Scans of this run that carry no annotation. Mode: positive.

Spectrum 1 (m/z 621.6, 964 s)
603.4 100
453.5 80
549.5 73
381.4 56
435.6 45
585.6 34
363.4 28
289.2 26
271.3 24
417.4 22

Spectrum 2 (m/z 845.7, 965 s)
801.6 100
827.7 55
783.6 50
785.6 26
627.6 25
757.5 22
739.6 9
609.4 5
697.6 5
679.7 5

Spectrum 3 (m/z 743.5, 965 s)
699.6 100
525.5 67
725.5 26
639.7 24
681.6 18
683.6 14
507.6 8
657.6 5
447.4 5
685.6 3

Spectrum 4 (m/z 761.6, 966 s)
717.6 100
743.6 61
699.6 27
543.5 21
525.4 14
701.6 13
657.6 11
703.7 7
507.5 6
675.6 4

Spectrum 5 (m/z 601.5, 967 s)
451.4 100
469.5 91
433.5 76
583.6 52
381.4 27
415.5 26
363.4 22
251.2 19
435.4 18
379.4 16

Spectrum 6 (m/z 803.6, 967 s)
759.6 100
585.5 69
785.5 35
699.7 24
741.6 20
525.4 13
743.7 12
567.5 11
681.6 6
717.7 3

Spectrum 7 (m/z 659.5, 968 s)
601.7 100
641.5 89
599.5 72
581.4 42
449.5 24
431.4 24
467.6 23
543.5 17
509.5 14
491.6 14

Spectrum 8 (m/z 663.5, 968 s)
603.7 100
645.6 58
585.6 30
603.0 20
453.6 11
435.5 8
567.6 8
531.5 7
513.4 7
538.8 7

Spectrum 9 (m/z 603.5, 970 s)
453.4 100
435.4 79
471.6 50
585.6 48
289.3 34
271.3 31
253.3 28
417.4 21
399.4 21
381.4 17

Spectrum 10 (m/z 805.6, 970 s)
761.6 100
787.6 62
743.6 36
701.6 15
587.6 13
569.6 8
745.6 5
683.6 4
719.7 3
769.6 3

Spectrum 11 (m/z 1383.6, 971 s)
703.6 100
702.7 77
701.9 66
1164.2 58
704.6 37
1229.2 29
1187.6 29
587.4 26
1176.9 23
1325.8 21

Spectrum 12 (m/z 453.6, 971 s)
435.4 100
417.5 22
271.2 13
253.3 10
365.3 8
363.5 7
381.3 7
169.1 4
337.3 4
407.4 4

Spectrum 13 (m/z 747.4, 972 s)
687.6 100
728.6 44
729.6 37
703.6 34
702.6 28
433.5 15
643.7 12
451.4 10
493.5 10
415.5 9

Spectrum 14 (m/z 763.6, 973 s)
703.6 100
745.6 47
719.7 36
705.7 32
701.7 16
727.5 7
677.6 6
527.5 5
659.7 4
683.6 4

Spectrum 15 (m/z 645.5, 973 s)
585.6 100
567.6 67
453.5 43
627.6 28
513.5 26
435.5 19
379.5 13
531.4 13
399.5 12
559.8 12

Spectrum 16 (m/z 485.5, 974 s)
467.5 100
395.3 38
449.5 14
444.0 8
413.4 4
431.6 3
439.9 3
377.3 2
351.4 2
411.6 1

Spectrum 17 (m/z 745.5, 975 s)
727.6 100
701.5 70
683.5 22
685.6 17
641.5 13
527.5 10
509.6 9
667.6 8
671.6 5
431.5 5

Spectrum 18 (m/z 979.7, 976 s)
527.3 100
817.6 60
467.3 55
407.3 43
979.8 41
437.2 33
909.7 17
818.8 11
921.7 11
365.4 10

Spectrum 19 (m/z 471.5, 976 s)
453.4 100
435.4 40
289.3 11
417.6 10
399.5 9
253.4 6
271.3 6
381.5 6
365.4 5
323.5 4

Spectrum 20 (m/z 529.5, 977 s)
511.4 100
469.5 98
451.5 61
433.4 25
487.8 24
397.5 23
493.4 17
415.4 13
379.5 7
351.3 5

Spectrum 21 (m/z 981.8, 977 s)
981.7 100
819.7 88
528.4 87
527.3 81
529.5 60
467.3 43
407.3 40
818.9 37
911.7 37
468.3 35

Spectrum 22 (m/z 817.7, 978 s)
773.6 100
713.7 51
569.5 48
757.6 10
509.6 8
731.7 8
653.6 7
799.5 4
551.5 3
695.6 2

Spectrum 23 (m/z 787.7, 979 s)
743.6 100
569.5 37
683.5 13
509.5 12
769.7 7
727.7 6
725.5 4
665.7 4
701.7 3
709.7 2

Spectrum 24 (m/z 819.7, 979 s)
775.7 100
801.6 68
715.6 32
759.6 23
757.6 17
571.7 11
570.5 9
703.7 8
697.6 7
741.5 6

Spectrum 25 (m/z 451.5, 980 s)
433.5 100
415.4 14
379.3 10
251.3 9
405.4 8
335.4 8
381.4 8
377.4 7
363.4 5
361.5 5

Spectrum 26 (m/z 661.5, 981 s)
601.4 100
643.6 58
451.5 56
583.5 47
433.5 40
617.6 31
547.5 27
511.5 20
415.5 15
469.4 13

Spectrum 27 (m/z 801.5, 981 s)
741.6 100
697.5 96
757.6 83
523.5 41
583.5 34
565.5 17
783.5 12
637.6 12
669.6 7
505.6 7

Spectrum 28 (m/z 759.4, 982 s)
715.6 100
701.6 38
741.6 28
541.4 27
699.7 14
655.5 11
697.6 7
523.5 3
673.7 3
701.0 3

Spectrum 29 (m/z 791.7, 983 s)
773.6 100
747.7 35
729.6 23
731.6 11
669.7 8
713.7 8
687.7 5
705.6 4
537.5 4
746.9 3

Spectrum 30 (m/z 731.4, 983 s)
671.6 100
653.6 98
453.4 69
713.7 56
435.5 55
417.4 34
687.6 32
617.6 22
513.4 21
627.5 15

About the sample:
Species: Actaea racemosa
MS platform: LTQ XL
Sample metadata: material: seed extract
Dataset: Analysis of botanicals and botanical supplements by LC-MS/MS-based molecular networking: approaches for annotating plant metabolites and authentication
